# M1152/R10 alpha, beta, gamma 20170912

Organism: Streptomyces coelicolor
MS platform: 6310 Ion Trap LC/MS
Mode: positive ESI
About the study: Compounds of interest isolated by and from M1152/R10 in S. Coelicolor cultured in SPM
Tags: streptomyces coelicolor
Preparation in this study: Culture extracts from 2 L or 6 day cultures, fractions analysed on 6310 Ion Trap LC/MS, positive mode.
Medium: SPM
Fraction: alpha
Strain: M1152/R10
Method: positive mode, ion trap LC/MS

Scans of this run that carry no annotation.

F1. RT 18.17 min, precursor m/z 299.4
STRONG (50-100%): [279.9, 281.9, 280.9, 140.8]
MEDIUM (15-50%): [122.8, 263.8, 282.9]
WEAK (0-15%): [277.5, 283.8, 297.6, 156.6, 142.0, 168.5, 261.6, 278.6, 272.8, 229.6, 197.6, 216.6, 239.8, 198.6, 208.6, 269.8, 287.4, 296.9, 142.6]

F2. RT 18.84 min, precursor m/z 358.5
STRONG (50-100%): [207.6, 225.6]
MEDIUM (15-50%): [201.6, 282.9, 289.4, 172.5, 140.6, 206.6, 220.4, 339.9, 348.6, 356.9, 316.5, 210.5]
WEAK (0-15%): [140.8, 260.9, 101.8, 342.0, 296.9, 340.9, 259.6, 354.6, 298.8, 352.6, 358.8, 315.4, 122.9, 346.9]

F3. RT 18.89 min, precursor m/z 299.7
STRONG (50-100%): [280.9, 279.9, 281.9, 140.6]
MEDIUM (15-50%): [282.9, 122.8]
WEAK (0-15%): [263.9, 141.6, 297.8, 211.6, 284.8, 262.8, 169.6, 157.6, 239.8, 264.8, 296.8, 123.9, 278.6, 287.6, 111.1, 255.5, 235.6, 119.6, 256.5, 137.5, 151.0, 197.8]

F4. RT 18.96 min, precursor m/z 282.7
STRONG (50-100%): [206.6, 263.8, 176.8]
MEDIUM (15-50%): [264.0, 262.9, 132.6, 280.8, 132.8, 222.9, 171.5, 258.5, 239.6, 238.6, 205.6, 269.5, 178.5, 155.8, 246.9, 252.6]
WEAK (0-15%): [140.6, 166.5, 191.1, 122.8, 282.9, 181.0, 266.8, 278.0, 150.9]

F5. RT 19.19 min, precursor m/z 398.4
STRONG (50-100%): [398.2, 378.0, 379.2, 376.1]
MEDIUM (15-50%): [377.0, 381.2, 395.0, 297.0, 396.0, 337.1, 380.2]
WEAK (0-15%): [385.9, 386.5, 353.0, 366.0, 384.6, 150.6, 372.8, 364.8, 284.9, 250.8, 148.6, 371.8, 363.0, 299.0, 315.0, 338.0, 392.5]

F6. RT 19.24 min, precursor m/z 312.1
STRONG (50-100%): [293.9, 140.6, 140.8]
MEDIUM (15-50%): [122.8, 292.9, 294.8]
WEAK (0-15%): [296.0, 139.8, 259.8, 255.0, 275.1, 134.8, 263.8, 264.8, 306.5, 297.8, 298.6, 282.5, 297.0, 250.6, 283.4, 141.9, 252.5, 178.9, 285.4, 154.5, 267.0, 266.4]

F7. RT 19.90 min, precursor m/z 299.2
STRONG (50-100%): [279.8, 279.9, 281.9]
MEDIUM (15-50%): [140.8, 282.9, 122.8, 263.9, 194.6]
WEAK (0-15%): [277.5, 110.6, 157.6, 171.5, 279.0, 244.8, 294.5, 299.6, 235.8, 296.0, 230.8, 270.8, 211.4, 278.2, 196.4, 185.6, 285.9, 287.6, 237.5, 259.4]

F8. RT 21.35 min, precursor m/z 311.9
STRONG (50-100%): [293.8, 293.9, 140.8]
MEDIUM (15-50%): [252.8, 122.8]
WEAK (0-15%): [171.6, 259.0, 152.6, 296.6, 298.5, 155.5, 190.2, 300.8, 268.9, 123.8, 192.5, 180.6, 307.8, 155.6, 138.8, 309.6, 151.0, 282.8, 282.9, 297.5, 292.0, 131.9, 251.8]

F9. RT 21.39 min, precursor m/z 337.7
STRONG (50-100%): [319.9, 180.6, 319.2]
MEDIUM (15-50%): [336.1, 178.5]
WEAK (0-15%): [277.6, 326.4, 140.8, 317.5, 237.4, 122.6, 312.6, 268.5, 222.5, 280.1, 193.8, 321.1, 293.6, 200.4, 179.5, 318.2, 314.9, 203.5, 310.8, 316.5, 329.1, 278.9, 316.0]

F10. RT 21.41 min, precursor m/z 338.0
STRONG (50-100%): [320.1, 319.1, 180.6, 180.8]
MEDIUM (15-50%): [336.0, 336.1, 279.1, 321.0, 140.9, 122.6, 330.8, 294.8]
WEAK (0-15%): [297.5, 278.0, 275.9, 248.8, 316.6, 208.5, 203.9, 178.1, 161.8, 310.5, 326.8, 322.6, 219.1, 313.6, 236.6, 207.6]

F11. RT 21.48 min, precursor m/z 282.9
STRONG (50-100%): [176.6, 206.6, 206.8]
MEDIUM (15-50%): [264.8, 281.0, 263.8, 122.8, 236.6, 278.5, 148.8, 132.8, 226.8, 261.5, 157.6, 248.1, 126.6, 262.9, 140.6, 164.6]
WEAK (0-15%): [136.5, 196.5, 244.9, 184.6, 258.0, 252.8, 160.0, 209.9, 218.2]

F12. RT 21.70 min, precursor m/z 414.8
STRONG (50-100%): [413.0, 397.0]
MEDIUM (15-50%): [381.1, 396.1, 118.9, 382.9, 395.0, 366.8, 383.6, 379.0, 398.2]
WEAK (0-15%): [272.9, 382.4, 276.8, 380.0, 375.9, 372.9, 338.0, 344.9, 388.4, 385.1, 370.0, 370.9, 282.9, 369.0, 321.5, 259.4, 341.0]

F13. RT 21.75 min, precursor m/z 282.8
STRONG (50-100%): [176.8, 263.6, 264.4, 236.6, 280.8, 262.8, 206.6, 204.8]
MEDIUM (15-50%): [132.8, 280.9, 269.9, 222.6, 205.5, 220.5, 244.9, 282.5, 152.4, 166.8, 202.5, 172.0, 218.9, 246.9, 223.8, 196.8, 268.5, 266.8, 282.9, 258.0]

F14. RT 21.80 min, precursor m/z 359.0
STRONG (50-100%): [207.6, 225.6, 201.5]
MEDIUM (15-50%): [316.9, 282.8, 357.1, 357.2, 340.9, 226.8, 208.6, 340.1, 206.6, 339.0]
WEAK (0-15%): [122.8, 342.6, 281.8, 332.8, 330.8, 243.8, 259.0, 337.8, 346.6, 222.5, 252.8, 313.0, 280.8, 333.5, 203.5]

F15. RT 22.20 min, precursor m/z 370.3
STRONG (50-100%): [351.9, 352.0]
MEDIUM (15-50%): [180.8]
WEAK (0-15%): [354.0, 350.6]

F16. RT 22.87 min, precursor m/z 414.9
STRONG (50-100%): [413.1, 397.2]
MEDIUM (15-50%): [395.4, 278.6, 381.1, 118.8, 246.8]
WEAK (0-15%): [396.0, 379.1, 383.1, 392.5, 297.0, 294.6, 258.8, 377.2, 200.6, 372.1, 382.0, 369.2, 372.9, 325.9, 318.9, 408.2, 388.8, 327.0, 227.9, 414.6, 226.5]

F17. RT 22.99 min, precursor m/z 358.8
STRONG (50-100%): [207.6, 225.8, 357.0, 340.9, 201.6]
MEDIUM (15-50%): [339.2, 282.9, 316.8, 354.6, 259.8, 333.6, 344.8, 283.0]
WEAK (0-15%): [205.9, 275.6, 338.5, 358.5, 346.5, 272.6, 332.6, 172.6, 329.8, 270.8, 347.2, 224.6, 320.5, 245.6, 206.8]

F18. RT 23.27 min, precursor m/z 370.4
STRONG (50-100%): [352.0]
MEDIUM (15-50%): [180.6, 180.8]
WEAK (0-15%): [320.0]

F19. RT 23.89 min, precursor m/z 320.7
STRONG (50-100%): [319.0, 178.5, 303.0, 178.6]
MEDIUM (15-50%): [260.8, 310.0, 274.8, 316.8, 308.6, 250.5, 184.6, 200.8, 304.8, 220.8, 299.8, 234.6, 276.9, 320.6, 317.8, 302.0, 297.4, 182.4, 298.9, 194.5, 276.5, 216.5, 275.9, 206.8]

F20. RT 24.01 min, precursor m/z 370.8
STRONG (50-100%): [352.0]
MEDIUM (15-50%): [353.0, 180.8]
WEAK (0-15%): [368.9, 299.9, 351.0, 350.6, 243.9, 229.5, 354.1, 229.8, 324.8, 320.0]

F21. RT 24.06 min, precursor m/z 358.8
STRONG (50-100%): [207.5, 207.6, 225.8]
MEDIUM (15-50%): [316.9, 329.5, 342.6, 298.5, 356.9, 201.5, 201.6, 341.1, 313.0, 357.2, 282.2, 344.6, 330.6, 288.8, 358.8, 340.0, 354.6, 348.1, 300.8, 311.0, 242.6, 294.5]
WEAK (0-15%): [172.5, 220.5, 349.8]

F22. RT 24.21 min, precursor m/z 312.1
STRONG (50-100%): [140.6, 293.9, 295.9, 122.8]
MEDIUM (15-50%): [294.9, 293.0, 259.6, 296.9]
WEAK (0-15%): [263.8, 185.5, 266.1, 312.0, 277.5, 309.9, 116.8, 261.9, 310.6, 139.5, 297.6, 121.6, 157.5, 292.0, 121.2, 171.5, 155.6, 195.8, 226.6, 172.9]

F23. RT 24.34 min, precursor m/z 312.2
STRONG (50-100%): [140.8, 122.9, 293.9, 295.9]
MEDIUM (15-50%): [277.8, 294.8, 139.6, 141.8, 121.6]
WEAK (0-15%): [292.9, 263.6, 253.9, 292.6, 291.9, 269.8, 259.8, 260.9, 263.8, 171.5, 157.6, 241.4, 209.6, 222.8, 211.6, 203.6, 155.4, 236.8, 177.6]

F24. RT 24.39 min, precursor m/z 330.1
STRONG (50-100%): [311.9, 312.0]
WEAK (0-15%): [310.4, 313.9, 313.0, 140.6, 140.9, 282.9]

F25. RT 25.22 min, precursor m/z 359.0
STRONG (50-100%): [207.6, 225.6, 226.0]
MEDIUM (15-50%): [341.4, 341.1, 356.9, 330.6, 339.0, 283.0, 316.8, 296.9, 206.5, 358.9, 172.5, 208.6, 201.5, 208.8, 331.9, 297.0]
WEAK (0-15%): [176.6, 322.5, 346.8, 307.0, 343.9, 343.0, 336.8, 283.9, 355.1]

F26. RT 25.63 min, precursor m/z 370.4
STRONG (50-100%): [352.0, 352.1]
WEAK (0-15%): [180.6, 229.6, 300.0, 268.5, 301.0]

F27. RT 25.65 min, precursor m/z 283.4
STRONG (50-100%): [263.8, 176.6, 264.9, 206.5, 206.6, 254.5, 132.6, 266.8]
MEDIUM (15-50%): [246.9, 268.8, 194.6, 239.9, 154.4, 281.8, 154.5, 238.6, 211.6, 253.0, 265.8, 137.6, 220.6, 229.5, 134.8, 108.6, 184.9, 108.0, 177.6, 283.2]

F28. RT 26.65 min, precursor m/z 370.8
STRONG (50-100%): [352.0]
MEDIUM (15-50%): [368.9]
WEAK (0-15%): [180.6, 240.6, 300.0, 370.5, 354.2, 229.6, 367.5, 296.9, 319.8, 243.8, 163.6]

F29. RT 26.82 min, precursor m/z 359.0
STRONG (50-100%): [207.6, 225.8, 341.0]
MEDIUM (15-50%): [357.1, 201.5, 340.0, 283.0, 341.9, 300.9, 318.8, 292.4]
WEAK (0-15%): [322.9, 315.1, 320.9, 172.6, 346.9, 299.6, 259.5, 349.5, 316.9, 206.5, 355.4, 359.0, 290.5, 301.9, 339.1, 204.8, 342.8]

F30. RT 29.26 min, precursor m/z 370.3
STRONG (50-100%): [351.9]
MEDIUM (15-50%): [180.6, 180.8, 352.9]
WEAK (0-15%): [337.0, 350.5, 337.1, 322.8, 310.9, 327.0, 300.8, 358.4, 368.1, 340.6, 238.9, 299.4, 353.9, 365.5, 132.5, 185.5]

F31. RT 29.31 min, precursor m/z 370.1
STRONG (50-100%): [352.0]
MEDIUM (15-50%): [180.8, 351.1, 337.2]
WEAK (0-15%): [359.5, 329.9, 338.0, 368.1, 287.5, 301.0, 283.1, 370.4, 234.2, 320.0, 350.6, 324.2, 309.0, 326.2, 289.6, 315.1, 272.9, 262.6, 267.9, 297.9, 362.0, 255.0, 301.9, 268.9]

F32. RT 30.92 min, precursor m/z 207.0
STRONG (50-100%): [148.5, 177.6, 176.5]
MEDIUM (15-50%): [150.8, 123.6, 191.6, 123.0]
WEAK (0-15%): [162.6, 135.9, 204.4, 149.6, 132.9, 108.8, 190.5, 175.6]

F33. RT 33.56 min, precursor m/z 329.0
STRONG (50-100%): [212.6, 216.5, 216.6, 272.8, 156.6, 212.5]
MEDIUM (15-50%): [311.9, 272.4, 327.2, 132.6, 268.6, 184.8, 273.9]
WEAK (0-15%): [138.6, 132.8, 308.8, 271.2, 313.0, 155.8, 215.2, 268.2, 128.8, 240.6, 176.6, 222.8, 311.2, 226.5, 220.9]

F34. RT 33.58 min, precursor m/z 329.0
STRONG (50-100%): [216.6, 156.6, 272.8, 327.0, 212.6, 312.0]
MEDIUM (15-50%): [184.8, 138.6, 266.9, 311.0, 267.0, 138.8, 273.8, 132.9, 213.6, 313.1, 188.5]
WEAK (0-15%): [268.9, 192.6, 270.8, 220.5, 297.8, 176.8, 128.6, 271.6, 263.9, 310.2, 258.9]

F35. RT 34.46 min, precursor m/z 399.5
STRONG (50-100%): [299.0]
MEDIUM (15-50%): [198.6, 270.9]
WEAK (0-15%): [397.4, 271.9, 164.6, 380.1, 300.2]
